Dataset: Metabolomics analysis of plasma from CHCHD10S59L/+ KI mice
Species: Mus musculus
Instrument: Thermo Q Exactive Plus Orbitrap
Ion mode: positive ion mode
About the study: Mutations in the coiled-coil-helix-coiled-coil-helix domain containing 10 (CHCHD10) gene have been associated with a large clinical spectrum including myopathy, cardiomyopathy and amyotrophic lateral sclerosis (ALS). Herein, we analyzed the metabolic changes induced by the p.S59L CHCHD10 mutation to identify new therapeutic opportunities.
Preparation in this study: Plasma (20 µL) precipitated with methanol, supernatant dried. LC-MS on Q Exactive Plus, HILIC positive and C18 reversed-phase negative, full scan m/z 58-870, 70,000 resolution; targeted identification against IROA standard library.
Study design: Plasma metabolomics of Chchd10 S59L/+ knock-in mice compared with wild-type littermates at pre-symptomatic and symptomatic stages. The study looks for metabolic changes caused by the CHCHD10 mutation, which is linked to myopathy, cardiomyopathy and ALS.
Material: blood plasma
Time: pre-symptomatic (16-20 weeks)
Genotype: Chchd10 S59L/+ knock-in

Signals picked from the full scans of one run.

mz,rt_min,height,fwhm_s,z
486.824,2.65,7.8e5,27,-
628.540,2.65,6.4e5,8,1
156.102,2.65,5.6e5,10,-
96.045,2.65,4.5e5,12,-
528.852,2.65,4.5e5,23,-
239.064,2.65,3.7e5,8,-
324.130,2.65,3.7e5,5,-
98.061,2.65,3.5e5,15,-
222.098,2.65,1.0e6,12,-
504.835,2.65,8.3e5,30,1
126.055,2.65,6.5e5,15,-
277.090,2.66,4.0e5,6,-
274.129,2.66,3.8e5,8,-
152.057,2.67,6.1e5,7,-
168.066,2.67,4.6e5,7,-
221.111,2.67,2.3e6,18,-
138.055,2.67,1.7e6,6,1
130.159,2.67,5.4e5,21,-
206.045,2.67,4.2e5,11,-
627.537,2.67,1.5e6,8,-
527.851,2.67,1.1e6,67,-
416.202,2.69,5.3e5,11,-
263.074,2.69,4.5e5,8,-
245.083,2.69,3.8e5,8,-
533.327,2.71,7.7e5,14,1
301.177,2.71,5.8e5,7,-
498.290,2.72,3.4e5,14,1
516.300,2.73,3.8e5,14,-
191.107,2.73,5.8e5,68,1
226.155,2.74,4.7e5,8,-
365.126,2.74,4.6e5,12,-
189.087,2.74,4.1e5,15,-
222.115,2.74,3.5e5,17,-
163.031,2.75,1.0e6,12,-
138.995,2.75,6.6e5,12,-
72.082,2.75,4.6e5,28,-
171.077,2.75,3.6e5,11,-
169.076,2.75,5.9e5,15,-
231.135,2.76,6.7e5,5,-
207.039,2.76,8.4e5,12,-
184.097,2.76,6.1e5,6,-
599.505,2.76,4.6e5,11,-
530.342,2.76,3.8e5,13,1
223.093,2.77,1.9e6,8,-
435.396,2.77,1.2e6,7,1
261.049,2.77,9.3e5,9,-
402.173,2.77,5.3e5,7,-
236.138,2.77,4.2e5,18,-
225.050,2.77,8.6e5,11,1
212.067,2.77,5.1e5,3,-
209.103,2.78,5.2e5,5,-
181.042,2.78,3.4e5,11,-
261.145,2.79,6.2e5,5,1
72.045,2.79,4.7e5,9,-
268.151,2.79,4.1e5,9,-
256.074,2.79,8.0e5,11,-
254.160,2.79,3.8e5,5,-
74.097,2.80,1.3e6,17,-
224.056,2.80,3.6e5,11,-
407.201,2.81,4.6e5,18,-
380.097,2.82,4.5e5,12,-
205.069,2.85,1.4e6,6,-
209.073,2.85,7.7e5,14,-
254.148,2.85,4.7e5,10,-
226.100,2.85,4.1e5,10,-
562.306,2.85,4.0e5,13,-
88.076,2.86,1.9e6,25,1
603.537,2.88,4.1e5,6,-
258.109,2.88,6.6e5,8,-
335.143,2.88,6.3e5,15,-
165.103,2.89,5.2e5,7,-
190.050,2.90,7.2e5,10,-
106.087,2.91,2.0e6,93,-
83.061,2.91,1.6e6,35,-
74.097,2.91,1.3e6,13,-
289.140,2.91,5.5e5,5,-
61.041,2.92,1.6e6,3,-
275.161,2.93,1.2e6,6,-
151.116,2.93,8.5e5,32,-
127.073,2.93,7.8e5,7,-
142.078,2.94,5.1e5,11,-
179.044,2.94,9.5e5,10,1
116.062,2.94,4.0e5,2,-
150.055,2.94,3.4e5,5,-
222.069,2.94,1.7e6,10,1
374.180,2.94,5.6e5,11,-
217.119,2.95,9.1e5,7,1
389.190,2.95,5.8e5,9,1
178.050,2.95,4.2e5,9,-
153.028,2.95,6.9e5,9,1
158.154,2.95,6.9e5,23,-
117.070,2.95,4.3e5,2,-
126.019,2.96,1.3e6,15,-
150.128,2.96,5.0e5,32,-
141.070,2.96,3.5e5,10,-
224.066,2.96,6.0e5,10,-
238.194,2.96,4.1e5,5,-
151.031,2.97,2.0e6,10,-
238.004,2.97,8.4e5,6,-
117.070,2.97,4.5e5,6,-
197.055,2.97,1.9e6,11,1
222.086,2.97,1.3e6,13,-
189.047,2.97,6.6e5,12,-
152.026,2.98,7.5e5,13,-
575.505,2.98,4.6e5,10,1
241.076,2.98,3.7e5,6,-
242.103,2.98,1.3e6,15,-
388.255,2.98,1.5e6,10,-
130.062,2.98,5.5e5,9,-
166.042,2.99,9.0e5,14,-
188.056,2.99,6.8e5,4,-
165.010,3.01,5.7e5,14,-
128.016,3.01,3.7e5,10,-
327.009,3.01,3.4e5,9,-
115.054,3.01,8.3e5,11,-
116.062,3.01,5.0e5,5,-
165.047,3.01,4.5e5,7,-
141.010,3.01,3.5e5,14,-
208.061,3.02,1.4e6,15,-
172.153,3.02,1.1e6,12,-
331.187,3.02,8.2e5,11,-
221.093,3.02,6.6e5,15,-
149.024,3.02,5.2e5,207,-
307.128,3.02,4.4e5,11,-
181.060,3.02,1.3e6,15,-
137.096,3.02,4.9e5,8,-
139.123,3.02,3.6e5,67,-
88.076,3.02,1.9e6,7,-
136.112,3.02,8.5e5,52,-
213.160,3.02,6.5e5,9,-
151.116,3.03,7.6e5,2,-
353.208,3.03,4.1e5,9,-
242.086,3.03,3.9e5,7,-
197.129,3.03,1.0e6,12,-
180.066,3.03,5.6e5,14,-
180.102,3.03,3.7e5,3,-
274.188,3.04,1.2e6,11,-
120.102,3.05,4.8e5,2,-
138.995,3.05,4.3e5,4,-
347.143,3.07,7.3e5,18,1
297.174,3.07,6.9e5,9,-
128.062,3.07,3.5e5,7,-
106.087,3.07,2.0e6,183,1
149.101,3.07,7.3e5,36,-
210.058,3.07,6.3e5,13,-
144.066,3.08,1.7e6,3,-
303.117,3.08,9.9e5,20,-
312.144,3.08,7.7e5,6,-
171.077,3.08,3.5e5,6,-
86.061,3.08,2.3e6,4,-
202.108,3.08,1.4e6,10,-
203.103,3.08,3.3e5,7,-
238.003,3.09,7.6e5,7,-
532.828,3.09,4.1e5,6,-
150.059,3.09,1.7e6,7,-
88.076,3.10,2.1e6,5,-
61.041,3.10,1.5e6,4,-
156.102,3.10,5.8e5,11,-
155.126,3.10,4.3e5,8,-
226.144,3.11,1.7e6,12,1
151.116,3.11,8.7e5,5,1
573.856,3.11,3.6e5,6,1
84.045,3.12,7.4e5,5,-
619.862,3.12,9.3e5,6,-
151.031,3.12,4.8e5,2,-
145.050,3.12,3.7e5,14,-
428.190,3.12,3.6e5,7,-
86.061,3.13,2.2e6,5,-
312.120,3.13,1.6e6,5,1
306.136,3.13,1.4e6,15,-
508.829,3.13,5.3e5,49,1
132.102,3.14,2.3e6,75,-
214.119,3.14,4.1e5,7,-
149.101,3.15,7.0e5,3,-
238.197,3.15,5.8e5,6,-
231.135,3.17,2.4e6,6,1
132.066,3.17,3.7e5,32,-
74.061,3.17,7.6e5,34,-
238.001,3.17,4.1e5,4,-
488.823,3.17,3.8e5,40,1
254.095,3.18,6.0e5,19,-
360.147,3.18,4.3e5,6,-
215.085,3.18,4.0e5,37,-
277.138,3.18,3.6e5,16,-
490.819,3.18,1.6e6,70,1
223.989,3.18,6.6e5,73,-
158.118,3.18,4.6e5,34,-
61.041,3.19,1.3e6,1,-
263.122,3.19,4.0e5,15,-
344.182,3.19,3.8e5,7,1
359.143,3.19,1.8e6,14,-
61.041,3.20,1.3e6,30,-
205.134,3.20,5.7e5,15,-
367.271,3.22,8.9e5,15,-
195.123,3.24,3.9e5,173,-
174.055,3.24,5.3e5,36,-
256.074,3.27,8.1e5,9,1
312.120,3.30,9.8e5,6,1
487.180,3.33,1.5e6,7,1
174.077,3.34,1.9e6,7,1
245.096,3.34,5.1e5,8,-
120.066,3.37,1.4e6,17,1
199.064,3.37,5.8e5,8,-
265.130,3.37,4.1e5,11,1
325.213,3.37,3.8e5,8,-
83.061,3.40,1.9e6,19,-
432.282,3.40,9.7e5,11,-
471.185,3.41,1.7e6,6,1
171.085,3.41,9.6e5,5,1
228.098,3.43,1.1e6,10,-
114.092,3.44,6.5e5,18,-
113.054,3.44,9.7e5,11,-
242.095,3.44,4.7e5,15,-
308.118,3.45,6.8e5,11,-
195.077,3.46,4.4e5,5,1
289.140,3.50,5.3e5,6,1
200.140,3.52,6.2e5,11,-
306.136,3.53,2.5e6,15,-
418.254,3.53,6.7e5,19,-
157.134,3.53,4.7e5,11,-
238.064,3.54,6.4e5,10,-
307.128,3.54,6.3e5,14,1
272.150,3.54,5.7e5,9,-
183.069,3.58,1.0e6,8,-
160.076,3.62,5.6e5,11,-
375.225,3.67,4.3e5,5,-
330.167,3.68,1.3e6,6,-
213.087,3.70,3.5e5,4,-
74.061,3.70,6.1e5,1,-
61.041,3.71,1.1e6,2,-
355.173,3.72,3.9e5,5,1
242.114,3.72,3.8e5,11,1
83.061,3.72,1.4e6,6,1
86.072,3.73,3.8e5,2,-
162.127,3.73,5.2e5,12,-
132.066,3.74,3.6e5,80,-
60.045,3.74,5.1e5,8,-
114.035,3.74,3.9e5,5,-
114.099,3.75,4.6e5,2,-
115.064,3.77,1.9e6,9,-
377.154,3.77,9.3e5,18,-
74.061,3.78,7.4e5,13,-
228.129,3.78,5.1e5,8,-
120.012,3.79,5.3e5,12,-
201.984,3.79,2.6e6,13,1
273.106,3.81,1.2e6,16,1
255.098,3.82,2.6e6,15,-
61.041,3.82,1.0e6,3,-
257.095,3.85,8.7e5,14,1
61.041,3.86,1.0e6,46,-
144.066,3.87,1.8e6,94,-
365.107,3.89,3.9e5,9,-
199.108,3.92,3.5e5,6,-
476.308,3.93,6.9e5,11,1
214.156,3.95,5.8e5,20,-
154.123,3.96,3.9e5,18,-
360.147,4.00,4.3e5,13,1
239.176,4.01,8.8e5,13,-
359.143,4.02,2.2e6,14,-
203.103,4.02,5.3e5,10,1
400.117,4.04,6.7e5,43,-
222.098,4.05,7.9e5,10,-
435.252,4.05,3.5e5,23,-
83.061,4.07,1.5e6,128,-
184.064,4.07,1.1e6,8,1
403.217,4.07,5.6e5,8,-
158.045,4.08,5.4e5,6,-
160.061,4.10,5.8e5,8,1
74.061,4.10,7.5e5,43,-
258.171,4.11,1.9e6,14,1
434.248,4.11,1.3e6,22,-
219.098,4.19,4.8e5,6,-
234.145,4.23,3.9e5,6,-
84.045,4.23,7.2e5,11,-
172.061,4.24,1.6e6,6,1
300.291,4.25,8.4e5,18,-
171.077,4.25,5.0e5,7,1
221.111,4.25,4.1e5,19,-
211.069,4.28,1.1e6,8,-
321.218,4.30,2.0e6,7,1
158.045,4.30,5.2e5,12,-
197.054,4.32,1.3e6,6,1
254.077,4.32,3.4e5,9,-
252.079,4.33,9.6e5,10,-
175.072,4.33,1.4e6,13,-
364.122,4.33,4.7e5,7,-
275.009,4.33,3.4e5,9,-
316.188,4.34,1.7e6,7,1
220.130,4.34,3.7e5,12,-
432.233,4.35,4.5e5,19,-
420.233,4.43,7.5e5,18,1
286.177,4.43,4.8e5,8,1
114.092,4.44,6.1e5,70,1
383.255,4.44,6.2e5,10,1
144.983,4.49,6.7e5,48,-
124.087,4.49,4.3e5,91,-
300.193,4.52,6.5e5,8,-
243.073,4.54,4.1e5,7,1
72.082,4.56,6.3e5,55,-
520.334,4.58,5.0e5,9,-
61.041,4.61,8.7e5,1,-
126.008,4.63,7.0e5,11,-
60.057,4.64,5.0e5,12,-
414.133,4.64,1.0e6,53,-
501.067,4.65,1.6e6,14,-
626.083,4.65,1.2e6,14,-
127.022,4.65,9.4e5,12,-
272.259,4.66,1.4e6,15,1
376.052,4.66,7.9e5,14,-
74.061,4.66,6.9e5,7,-
220.968,4.66,4.8e5,48,-
303.949,4.66,6.2e5,24,-
127.019,4.66,4.1e5,12,-
127.026,4.66,2.6e6,13,-
167.049,4.66,1.7e6,14,1
253.033,4.66,4.0e5,11,-
751.099,4.67,6.1e5,14,-
160.108,4.69,4.3e5,9,-
303.072,4.71,9.0e5,11,-
127.039,4.71,6.1e5,10,1
74.072,4.71,6.9e5,2,-
61.041,4.72,8.4e5,16,-
428.375,4.72,5.8e5,13,1
426.359,4.72,2.0e6,14,1
72.082,4.75,5.1e5,3,-
74.072,4.77,1.5e6,5,-
74.061,4.77,6.1e5,3,-
74.072,4.81,1.4e6,1,-
74.061,4.81,6.6e5,4,-
74.072,4.82,1.3e6,1,-
218.114,4.86,5.0e5,6,-
118.123,4.86,4.4e5,4,-
201.087,4.86,4.4e5,7,1
131.101,4.86,3.5e5,11,-
112.087,4.86,1.7e6,10,-
424.343,4.89,8.0e5,12,-
86.061,4.90,6.2e5,12,-
156.102,4.90,4.4e5,9,-
74.061,4.93,6.3e5,5,-
144.982,4.94,6.3e5,18,-
112.076,4.94,5.5e5,1,1
373.205,4.96,1.3e6,11,-
375.202,4.96,4.3e5,10,-
102.092,4.97,5.4e5,29,-
86.061,4.98,6.1e5,5,-
102.092,4.99,5.2e5,63,-
193.163,4.99,1.5e6,8,-
174.149,5.00,8.5e5,9,-
88.076,5.00,2.2e6,170,-
112.076,5.02,5.9e5,6,-
74.061,5.04,6.4e5,16,-
61.041,5.05,7.9e5,57,-
140.082,5.05,5.9e5,6,-
398.328,5.06,7.5e5,11,1
175.072,5.06,3.4e5,10,-
209.096,5.07,5.4e5,9,1
75.101,5.11,4.1e5,10,-
322.131,5.16,5.0e5,18,-
111.056,5.19,1.1e6,24,1
242.176,5.19,5.2e5,9,1
131.090,5.20,6.5e5,132,1
112.076,5.21,6.9e5,10,1
370.296,5.24,5.3e5,13,1
112.076,5.25,7.0e5,2,-
564.361,5.25,3.9e5,7,-
267.146,5.27,8.9e5,7,1
372.312,5.28,8.5e5,10,1
272.136,5.31,4.3e5,8,1
99.092,5.31,4.2e5,9,-
112.076,5.32,6.0e5,5,-
102.128,5.35,5.9e5,9,-
116.082,5.35,4.0e5,8,-
305.135,5.37,6.7e5,4,1
319.151,5.37,3.6e5,4,1
229.119,5.38,5.1e5,9,-
297.182,5.38,8.6e5,8,-
365.107,5.40,3.5e5,16,-
147.096,5.40,3.6e5,8,-
275.143,5.46,7.6e5,19,-
305.135,5.48,8.3e5,4,1
319.151,5.49,5.3e5,5,-
120.102,5.51,3.9e5,61,-
134.118,5.51,1.6e6,9,-
114.092,5.53,6.4e5,55,-
192.123,5.53,3.6e5,7,-
267.117,5.55,1.5e6,5,1
132.114,5.55,5.9e5,8,1
192.160,5.57,4.3e5,7,-
160.108,5.58,5.0e5,7,1
344.281,5.59,3.6e5,7,-
112.076,5.60,7.2e5,30,1
321.218,5.60,3.6e5,10,1
202.144,5.60,3.5e5,7,-
74.061,5.64,1.0e6,14,-
305.135,5.69,4.3e5,2,1
130.159,5.73,5.7e5,124,-
141.959,5.73,5.5e5,77,-
124.087,5.74,4.2e5,80,-
174.124,5.75,8.3e5,6,1
122.097,5.76,2.5e6,102,-
